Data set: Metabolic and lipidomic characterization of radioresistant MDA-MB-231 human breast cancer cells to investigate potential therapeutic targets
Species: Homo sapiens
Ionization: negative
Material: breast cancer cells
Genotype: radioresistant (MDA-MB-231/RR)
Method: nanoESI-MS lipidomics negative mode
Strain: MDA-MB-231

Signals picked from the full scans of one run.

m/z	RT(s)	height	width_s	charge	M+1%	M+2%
581.5	50	2.9e3	9	-	-	-
774.7	50	2.8e3	2	-	-	-
835.6	50	5.2e3	2	-	-	-
588.2	50	4.8e3	4	-	-	-
1059.9	50	3.0e3	1	-	-	-
1061.3	50	2.8e3	3	-	-	-
534.0	50	2.7e3	2	-	-	-
785.1	51	6.4e3	6	-	-	-
806.3	51	4.1e3	4	-	-	-
774.5	51	3.6e3	7	-	-	-
1034.5	51	2.9e3	4	1	66	-
886.8	51	6.6e3	1	-	-	-
775.6	51	4.4e3	5	-	-	-
883.6	51	4.0e3	8	-	-	-
634.4	51	3.8e3	8	-	-	-
606.0	51	3.3e3	7	-	-	-
576.3	51	5.1e3	3	-	-	-
579.2	51	4.4e3	13	-	-	-
630.2	51	3.9e3	13	-	-	-
758.1	51	5.2e3	8	-	-	-
597.1	51	4.5e3	5	-	-	-
511.2	51	4.4e3	3	-	-	-
820.4	51	3.7e3	6	-	-	-
577.2	51	3.4e3	4	-	-	-
641.2	51	3.2e3	9	-	-	-
1088.4	51	2.9e3	2	-	-	-
580.6	51	2.8e3	1	-	-	-
1014.1	51	2.7e3	7	-	-	-
566.7	51	4.5e3	3	1	59	-
630.9	51	4.1e3	9	-	-	-
809.6	51	4.0e3	1	-	-	-
1065.0	51	3.8e3	4	-	-	-
861.6	51	3.8e3	9	-	-	-
722.5	51	3.7e3	8	-	-	-
624.3	51	3.0e3	13	-	-	-
838.5	51	2.9e3	2	-	-	-
744.6	51	2.7e3	2	-	-	-
595.1	51	6.7e3	9	-	-	-
586.6	51	6.4e3	1	-	-	-
609.5	51	6.2e3	9	-	-	-
591.7	51	3.8e3	2	-	-	-
1071.6	51	3.4e3	9	-	-	-
540.2	51	3.4e3	5	-	-	-
844.4	51	3.3e3	4	-	-	-
748.2	51	2.8e3	2	-	-	-
556.9	51	4.7e3	4	-	-	-
610.0	51	5.9e3	1	-	-	-
819.5	51	5.5e3	10	-	-	-
567.3	51	5.2e3	3	-	-	-
719.6	51	3.8e3	4	-	-	-
792.4	51	3.2e3	4	-	-	-
1014.6	51	3.1e3	7	-	-	-
1013.8	51	2.7e3	3	-	-	-
613.9	52	5.3e3	5	-	-	-
559.5	52	4.8e3	2	-	-	-
1067.4	52	4.7e3	6	-	-	-
579.2	52	3.7e3	2	-	-	-
832.6	52	3.0e3	1	-	-	-
1038.6	52	2.9e3	7	-	-	-
777.6	52	2.8e3	6	-	-	-
611.0	52	6.9e3	12	-	-	-
535.8	52	6.4e3	12	-	-	-
610.7	52	6.0e3	5	-	-	-
606.8	52	5.8e3	7	-	-	-
607.0	52	5.7e3	8	-	-	-
863.6	52	5.2e3	6	1	59	-
560.0	52	5.2e3	13	-	-	-
632.5	52	4.3e3	2	-	-	-
605.8	52	3.0e3	1	-	-	-
608.1	52	6.7e3	5	-	-	-
612.5	52	5.8e3	4	-	-	-
577.6	52	4.7e3	3	-	-	-
1066.6	52	3.8e3	14	-	-	-
552.5	52	3.3e3	2	-	-	-
593.5	52	6.3e3	4	-	-	-
579.9	52	3.7e3	1	-	-	-
836.5	52	3.6e3	7	-	-	-
534.3	52	3.6e3	1	-	-	-
1031.2	52	2.9e3	4	-	-	-
575.3	52	2.8e3	3	-	-	-
1060.4	52	2.8e3	2	-	-	-
551.1	52	3.9e3	5	-	-	-
765.4	52	2.9e3	3	-	-	-
1028.8	52	2.8e3	1	-	-	-
808.6	52	6.4e3	6	-	-	-
1088.5	52	3.3e3	4	1	89	-
1062.2	52	3.1e3	7	-	-	-
1114.4	52	2.9e3	1	-	-	-
719.8	52	2.8e3	1	-	-	-
887.1	52	2.7e3	2	-	-	-
578.2	52	6.5e3	3	-	-	-
550.1	52	4.6e3	5	-	-	-
579.1	52	4.3e3	6	-	-	-
540.1	52	3.5e3	14	-	-	-
631.7	52	2.9e3	6	-	-	-
716.6	52	2.8e3	7	-	-	-
748.6	53	6.6e3	4	-	-	-
809.3	53	5.6e3	8	1	77	-
614.1	53	4.9e3	13	-	-	-
766.5	53	3.7e3	8	-	-	-
